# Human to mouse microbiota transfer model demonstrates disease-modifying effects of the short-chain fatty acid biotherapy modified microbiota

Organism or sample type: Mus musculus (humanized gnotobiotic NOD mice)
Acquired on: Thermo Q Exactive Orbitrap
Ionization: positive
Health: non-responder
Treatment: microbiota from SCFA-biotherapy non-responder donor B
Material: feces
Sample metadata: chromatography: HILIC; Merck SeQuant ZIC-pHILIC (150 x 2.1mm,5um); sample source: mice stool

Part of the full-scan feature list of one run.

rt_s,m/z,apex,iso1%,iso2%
538,385.178,2.0e6,-,-
538,361.163,1.3e6,-,-
538,293.149,1.2e6,-,-
538,192.078,1.3e6,-,-
539,260.092,2.4e6,-,-
539,255.087,2.1e6,-,-
539,166.108,1.6e6,-,-
539,190.072,1.4e6,-,-
539,144.982,1.4e6,-,-
540,333.144,1.7e6,-,-
540,255.146,1.5e6,-,-
540,304.082,1.4e6,-,-
540,423.176,1.3e6,-,-
540,350.124,1.2e6,-,-
540,189.076,1.1e6,-,-
541,231.114,2.5e6,-,-
541,330.182,1.7e6,-,-
541,259.080,1.7e6,-,-
541,382.208,1.4e6,-,-
542,299.123,4.0e6,-,-
542,357.183,2.1e6,-,-
542,393.250,1.2e6,-,-
543,117.055,3.7e6,-,-
543,292.192,1.4e6,-,-
543,246.124,1.3e6,-,-
543,431.220,1.1e6,-,-
543,450.177,1.1e6,-,-
543,424.209,1.1e6,-,-
543,353.136,1.1e6,-,-
544,234.077,4.1e6,-,-
544,376.160,2.7e6,-,-
544,99.055,2.2e6,-,-
544,247.092,1.7e6,-,-
544,240.135,1.6e6,-,-
544,320.113,1.2e6,-,-
544,317.135,1.1e6,-,-
545,230.049,4.8e6,-,-
545,210.088,3.9e6,-,-
545,316.139,3.7e6,-,-
545,114.055,2.2e6,-,-
545,296.163,1.9e6,-,-
545,421.161,1.7e6,-,-
545,248.103,1.4e6,-,-
546,234.134,4.1e6,-,-
546,363.155,1.2e6,-,-
546,287.140,1.1e6,-,-
546,308.150,1.1e6,-,-
547,239.139,3.1e6,-,-
547,362.144,1.9e6,-,-
547,397.162,1.6e6,-,-
548,332.160,1.3e6,-,-
548,289.213,5.3e6,19,-
548,210.113,3.2e6,-,-
548,369.165,2.7e6,-,-
548,354.203,2.2e6,-,-
548,253.155,2.0e6,-,-
548,180.086,1.9e6,-,-
548,362.208,1.5e6,-,-
548,293.186,1.4e6,-,-
548,180.089,1.3e6,-,-
549,203.103,3.2e6,-,-
549,208.084,2.4e6,-,-
549,220.109,2.1e6,-,-
549,255.098,1.9e6,-,-
549,349.161,1.9e6,-,-
549,159.077,1.5e6,-,-
549,317.171,1.3e6,-,-
549,468.187,1.3e6,-,-
550,371.145,2.1e6,-,-
550,359.198,1.4e6,-,-
550,168.102,1.2e6,-,-
551,380.156,1.6e6,-,-
551,264.123,1.5e6,-,-
551,232.088,1.4e6,-,-
551,305.151,1.4e6,-,-
551,295.165,1.2e6,-,-
552,226.129,5.5e6,-,-
552,338.123,3.1e6,-,-
552,351.155,2.9e6,-,-
552,344.133,2.2e6,-,-
552,146.060,1.7e6,-,-
552,180.115,1.7e6,-,-
552,188.129,1.4e6,-,-
552,180.135,1.1e6,-,-
553,349.140,2.8e6,-,-
553,336.192,2.4e6,-,-
553,186.124,2.3e6,-,-
553,338.172,2.2e6,-,-
553,166.050,1.6e6,-,-
553,339.192,1.6e6,-,-
553,365.172,1.4e6,-,-
553,111.055,1.3e6,-,-
553,176.129,1.1e6,-,-
554,254.139,3.9e6,-,-
554,99.044,2.3e6,-,-
554,150.113,1.8e6,-,-
554,387.272,1.8e6,-,-
554,238.144,1.5e6,-,-
554,348.165,1.3e6,-,-
555,322.144,5.0e6,-,-
555,212.129,1.9e6,-,-
555,173.081,1.8e6,-,-
555,185.081,1.4e6,-,-
555,422.165,1.2e6,-,-
556,284.126,4.2e6,-,-
556,286.108,3.9e6,25,-
556,208.118,3.5e6,-,-
556,216.070,3.4e6,-,-
556,257.150,3.2e6,-,-
556,218.093,2.2e6,-,-
556,361.169,1.4e6,-,-
557,187.108,2.5e6,-,-
557,366.214,2.2e6,-,-
557,412.161,2.0e6,-,-
557,315.154,1.6e6,-,-
557,263.103,1.3e6,-,-
557,304.103,1.1e6,-,-
558,252.109,2.5e6,-,-
558,445.241,1.3e6,-,-
558,502.324,1.1e6,-,-
558,286.142,4.3e6,-,-
558,172.109,3.7e6,-,-
558,269.150,2.8e6,-,-
558,334.129,2.2e6,-,-
558,374.237,1.7e6,-,-
558,232.061,1.4e6,-,-
558,383.146,1.2e6,-,-
559,427.171,1.2e6,-,-
560,111.044,3.6e6,-,-
560,332.134,2.9e6,-,-
560,293.111,2.5e6,-,-
560,293.150,2.1e6,-,-
561,208.064,4.7e6,-,-
561,158.118,2.0e6,-,-
561,321.157,1.5e6,-,-
561,218.082,1.4e6,-,-
561,253.130,1.1e6,-,-
562,215.092,3.1e6,-,-
562,386.143,2.1e6,-,-
562,175.108,1.7e6,-,-
562,276.159,1.6e6,-,-
562,267.121,1.5e6,-,-
562,169.050,1.4e6,-,-
562,354.118,1.4e6,-,-
562,227.093,1.2e6,-,-
563,282.120,4.5e6,-,-
563,278.089,3.1e6,-,-
563,303.134,1.5e6,-,-
563,367.187,1.3e6,-,-
564,262.166,4.5e6,-,-
564,313.090,2.8e6,-,-
564,378.119,2.2e6,-,-
564,241.155,1.8e6,-,-
564,227.128,1.5e6,-,-
564,350.208,1.2e6,-,-
565,409.172,2.6e6,-,-
565,215.111,1.6e6,-,-
565,404.155,1.6e6,-,-
565,233.092,1.3e6,-,-
565,315.105,1.1e6,-,-
566,252.123,4.1e6,-,-
566,334.093,3.6e6,-,-
566,186.113,2.3e6,-,-
566,424.182,2.0e6,-,-
566,396.191,1.6e6,-,-
567,394.162,1.7e6,-,-
567,309.097,1.5e6,-,-
567,364.138,1.5e6,-,-
568,187.072,3.8e6,-,-
568,285.083,1.2e6,-,-
569,259.112,3.2e6,-,-
569,400.160,2.3e6,-,-
569,205.119,2.3e6,-,-
569,268.155,1.3e6,-,-
569,225.124,3.5e6,-,-
569,245.150,2.6e6,-,-
569,247.082,2.5e6,-,-
569,345.165,2.4e6,-,-
569,450.160,1.7e6,-,-
569,126.066,1.7e6,-,-
569,327.127,1.6e6,-,-
569,277.086,1.5e6,-,-
569,162.113,1.3e6,-,-
569,178.087,1.2e6,-,-
569,408.141,1.2e6,-,-
569,248.165,1.1e6,-,-
570,167.076,1.7e6,-,-
570,201.096,1.1e6,-,-
570,335.161,1.1e6,-,-
571,387.176,4.8e6,22,-
571,152.071,4.3e6,-,-
571,224.103,2.7e6,-,-
571,244.082,1.9e6,-,-
571,196.083,1.1e6,-,-
572,288.124,3.2e6,-,-
572,201.088,2.9e6,-,-
572,112.039,2.7e6,-,-
573,352.140,2.2e6,-,-
573,278.103,2.2e6,-,-
573,249.086,1.9e6,-,-
573,385.140,1.6e6,-,-
573,385.171,1.4e6,-,-
574,229.155,4.3e6,-,-
574,329.134,2.7e6,-,-
574,233.114,1.7e6,-,-
574,342.134,1.2e6,-,-
574,397.197,1.1e6,-,-
575,309.145,5.0e6,-,-
575,264.110,3.9e6,-,-
575,292.166,2.3e6,-,-
575,310.150,2.3e6,-,-
575,266.114,1.7e6,-,-
575,367.150,1.6e6,-,-
575,360.129,1.2e6,-,-
575,384.179,1.2e6,-,-
575,312.193,1.2e6,-,-
576,241.082,1.4e6,-,-
576,172.061,1.2e6,-,-
576,230.605,1.1e6,-,-
577,481.303,1.8e6,-,-
577,320.197,1.8e6,-,-
577,418.171,1.6e6,-,-
577,374.206,1.6e6,-,-
577,251.139,1.6e6,-,-
577,361.166,1.4e6,-,-
577,437.190,1.2e6,-,-
578,359.266,3.1e6,31,-
578,364.160,2.0e6,-,-
578,210.124,1.5e6,-,-
578,211.071,1.1e6,-,-
579,341.134,1.9e6,-,-
579,436.184,2.9e6,-,-
579,235.108,2.1e6,-,-
579,352.159,1.1e6,-,-
579,381.135,1.1e6,-,-
580,238.083,4.3e6,-,-
580,294.181,3.5e6,21,-
580,212.104,3.0e6,-,-
580,374.145,1.5e6,-,-
580,354.156,1.2e6,-,-
580,449.194,1.1e6,-,-
580,380.155,1.1e6,-,-
581,264.145,4.2e6,-,-
581,362.182,2.9e6,-,-
581,217.071,2.7e6,-,-
581,199.080,1.1e6,-,-
582,246.134,4.9e6,-,-
582,247.109,4.2e6,-,-
582,299.160,2.2e6,-,-
582,100.039,1.6e6,-,-
582,201.107,1.4e6,-,-
582,180.137,1.1e6,-,-
583,237.087,4.0e6,-,-
583,250.108,3.1e6,-,-
583,238.071,2.2e6,-,-
583,253.130,1.2e6,-,-
583,117.066,1.1e6,-,-
583,279.171,1.1e6,-,-
583,453.193,1.1e6,-,-
584,239.114,4.3e6,-,-
584,191.111,1.6e6,-,-
584,348.193,1.3e6,-,-
584,278.064,1.2e6,-,-
584,192.066,1.2e6,-,-
585,347.158,1.4e6,-,-
586,344.183,2.4e6,-,-
586,175.080,2.3e6,-,-
586,330.214,1.2e6,-,-
587,260.067,5.1e6,-,-
587,416.154,2.5e6,-,-
587,248.150,2.0e6,-,-
587,318.119,1.5e6,-,-
587,342.118,1.3e6,-,-
587,166.107,1.1e6,-,-
588,154.098,5.0e6,-,-
588,259.080,1.9e6,-,-
588,377.135,1.6e6,-,-
588,307.141,1.1e6,-,-
588,212.140,1.1e6,-,-
588,231.098,1.1e6,-,-
588,202.072,1.6e6,-,-
588,263.113,1.4e6,-,-
588,410.157,1.4e6,-,-
588,313.176,1.3e6,-,-
588,149.081,1.3e6,-,-
588,335.182,1.3e6,-,-
588,189.096,1.2e6,-,-
588,209.093,1.2e6,-,-
589,171.113,2.5e6,-,-
589,183.077,2.1e6,-,-
589,437.251,1.3e6,-,-
589,432.150,1.2e6,-,-
590,392.183,2.7e6,-,-
590,336.129,2.5e6,-,-
590,397.163,1.4e6,-,-
590,329.171,1.3e6,-,-
590,542.343,1.1e6,-,-
591,154.087,4.3e6,-,-
591,276.108,4.3e6,-,-
591,316.101,1.8e6,-,-
592,253.094,4.4e6,-,-
592,411.178,1.4e6,-,-
592,250.074,1.2e6,-,-
592,274.141,1.1e6,-,-
593,294.120,3.7e6,-,-
593,363.155,1.7e6,-,-
593,359.182,1.6e6,-,-
593,358.148,1.3e6,-,-
593,161.093,1.1e6,-,-
594,164.075,3.1e6,-,-
594,414.139,3.0e6,-,-
594,383.181,2.2e6,-,-
594,118.065,1.4e6,-,-
595,207.080,3.0e6,-,-
595,167.038,2.8e6,-,-
595,444.186,1.5e6,-,-
595,103.054,1.2e6,-,-
595,439.173,1.1e6,-,-
595,111.055,1.1e6,-,-
596,129.105,3.8e6,-,-
596,267.097,2.6e6,-,-
596,309.107,2.6e6,-,-
596,346.149,2.3e6,-,-
596,237.160,1.8e6,-,-
596,234.153,1.7e6,-,-
596,271.101,1.4e6,-,-
596,211.134,1.3e6,-,-
597,320.134,3.6e6,-,-
597,410.131,3.2e6,30,-
597,167.082,2.4e6,-,-
597,126.066,1.6e6,-,-
597,381.133,1.1e6,-,-
597,280.104,1.1e6,-,-
598,148.112,1.9e6,-,-
598,247.155,1.3e6,-,-
598,175.123,4.7e6,-,-
598,277.117,4.5e6,-,-
598,541.339,3.2e6,-,-
598,426.224,2.4e6,-,-
598,208.083,2.2e6,-,-
598,219.113,1.6e6,-,-
598,423.178,1.4e6,-,-
598,388.161,1.2e6,-,-
599,368.134,3.4e6,-,-
599,206.067,2.4e6,-,-
599,332.171,2.1e6,-,-
599,218.122,1.2e6,-,-
599,211.071,1.2e6,-,-
599,389.124,1.1e6,-,-
600,406.149,3.2e6,36,-
600,257.151,2.7e6,-,-
600,198.113,2.5e6,-,-
600,190.098,2.2e6,-,-
600,421.307,1.7e6,-,-
600,292.118,1.1e6,-,-
600,364.187,1.1e6,-,-
600,278.139,1.1e6,-,-
601,358.163,2.4e6,-,-
601,450.161,2.0e6,-,-
601,415.172,1.8e6,-,-
601,229.144,1.6e6,-,-
601,394.170,1.5e6,-,-
601,270.109,1.5e6,-,-
602,239.140,2.7e6,-,-
602,141.114,1.2e6,-,-
602,397.170,1.2e6,-,-
604,230.994,2.4e6,-,-
604,252.976,1.4e6,-,-
604,395.181,1.4e6,-,-
604,193.098,1.4e6,-,-
605,381.165,3.2e6,-,-
605,356.075,1.4e6,-,-
605,254.151,1.1e6,-,-
606,224.114,4.3e6,-,-
606,186.113,3.8e6,-,-
606,199.108,2.0e6,-,-
606,172.109,1.6e6,-,-
606,418.172,1.4e6,-,-
607,337.139,4.2e6,-,-
607,137.027,1.8e6,-,-
607,268.081,1.6e6,-,-
607,142.050,1.3e6,-,-
608,243.087,5.1e6,-,-
608,200.129,3.8e6,-,-
608,304.165,3.5e6,-,-
608,565.156,1.8e6,-,-
608,321.144,1.6e6,-,-
608,233.066,1.6e6,-,-
608,205.071,1.2e6,-,-
608,352.139,1.1e6,-,-
608,305.151,1.1e6,-,-
608,145.050,1.1e6,-,-
609,243.098,2.2e6,-,-
609,355.186,1.7e6,-,-
609,195.087,1.4e6,-,-
610,114.066,3.9e6,-,-
610,169.069,1.2e6,-,-
610,579.315,1.1e6,-,-
610,366.203,1.1e6,-,-
611,281.112,4.3e6,-,-
